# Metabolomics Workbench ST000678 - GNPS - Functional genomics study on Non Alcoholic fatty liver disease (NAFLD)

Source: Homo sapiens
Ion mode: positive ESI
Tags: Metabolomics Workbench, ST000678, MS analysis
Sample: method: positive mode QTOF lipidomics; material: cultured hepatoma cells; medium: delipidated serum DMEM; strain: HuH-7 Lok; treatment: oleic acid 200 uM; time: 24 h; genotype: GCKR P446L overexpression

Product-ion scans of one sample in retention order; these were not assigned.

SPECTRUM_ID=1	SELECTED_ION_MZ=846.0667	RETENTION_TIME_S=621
547.483 Th, 826 | 549.491 Th, 370 | 573.471 Th, 203 | 573.492 Th, 228 | 575.517 Th, 652 | 576.501 Th, 399 | 577.509 Th, 999 | 577.537 Th, 497
601.523 Th, 287 | 603.533 Th, 177

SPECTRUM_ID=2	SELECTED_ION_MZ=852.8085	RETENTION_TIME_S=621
550.492 Th, 291 | 551.493 Th, 651 | 552.497 Th, 999 | 553.500 Th, 503 | 577.512 Th, 272 | 578.514 Th, 537 | 579.521 Th, 613 | 580.529 Th, 483
581.534 Th, 291 | 606.541 Th, 236

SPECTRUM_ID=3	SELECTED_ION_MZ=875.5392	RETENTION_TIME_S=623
550.492 Th, 143 | 575.502 Th, 999 | 576.506 Th, 909 | 577.518 Th, 290 | 578.520 Th, 341 | 601.520 Th, 175 | 602.523 Th, 271 | 603.533 Th, 778
604.537 Th, 782 | 858.764 Th, 277

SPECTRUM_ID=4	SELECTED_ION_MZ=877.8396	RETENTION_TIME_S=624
576.507 Th, 627 | 577.510 Th, 999 | 578.514 Th, 893 | 579.526 Th, 237 | 580.529 Th, 176 | 603.530 Th, 215 | 604.537 Th, 466 | 605.542 Th, 691
606.545 Th, 611 | 860.771 Th, 190

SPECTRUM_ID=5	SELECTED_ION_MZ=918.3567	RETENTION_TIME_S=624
611.912 Th, 21 | 612.887 Th, 167 | 613.892 Th, 999 | 614.898 Th, 178 | 615.898 Th, 10 | 915.423 Th, 12 | 918.353 Th, 977

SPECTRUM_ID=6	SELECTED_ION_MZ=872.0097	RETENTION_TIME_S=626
265.261 Th, 102 | 571.476 Th, 107 | 572.456 Th, 107 | 573.484 Th, 362 | 589.520 Th, 883 | 601.516 Th, 219 | 602.520 Th, 200 | 603.538 Th, 999
629.547 Th, 130 | 853.775 Th, 114

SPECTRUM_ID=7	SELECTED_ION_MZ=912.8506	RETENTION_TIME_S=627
339.288 Th, 168 | 577.516 Th, 96 | 589.519 Th, 999 | 591.534 Th, 128 | 603.535 Th, 954 | 613.519 Th, 702 | 615.535 Th, 90 | 627.536 Th, 288
877.755 Th, 77 | 895.776 Th, 378

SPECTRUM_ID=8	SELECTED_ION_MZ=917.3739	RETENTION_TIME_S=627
611.877 Th, 81 | 612.884 Th, 999 | 613.889 Th, 573 | 614.894 Th, 52

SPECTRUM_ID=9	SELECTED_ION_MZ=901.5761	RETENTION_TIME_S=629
577.519 Th, 780 | 578.522 Th, 912 | 601.519 Th, 796 | 602.522 Th, 999 | 603.534 Th, 734 | 604.537 Th, 944 | 627.536 Th, 240 | 628.539 Th, 427
630.554 Th, 260 | 884.780 Th, 582

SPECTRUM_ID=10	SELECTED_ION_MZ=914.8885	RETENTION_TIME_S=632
563.504 Th, 76 | 577.522 Th, 79 | 589.520 Th, 258 | 591.536 Th, 182 | 603.536 Th, 549 | 615.535 Th, 999 | 617.550 Th, 111 | 627.532 Th, 71
629.551 Th, 233 | 897.794 Th, 251

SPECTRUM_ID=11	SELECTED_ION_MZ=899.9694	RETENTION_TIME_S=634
339.289 Th, 196 | 575.499 Th, 236 | 576.497 Th, 375 | 577.523 Th, 794 | 578.526 Th, 380 | 601.517 Th, 999 | 603.535 Th, 967 | 627.551 Th, 321
629.563 Th, 181 | 883.774 Th, 315

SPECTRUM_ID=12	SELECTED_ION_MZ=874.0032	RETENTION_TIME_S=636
550.497 Th, 197 | 573.483 Th, 447 | 574.491 Th, 568 | 575.505 Th, 323 | 576.515 Th, 285 | 591.536 Th, 619 | 603.534 Th, 922 | 604.537 Th, 999
786.613 Th, 216 | 856.745 Th, 195
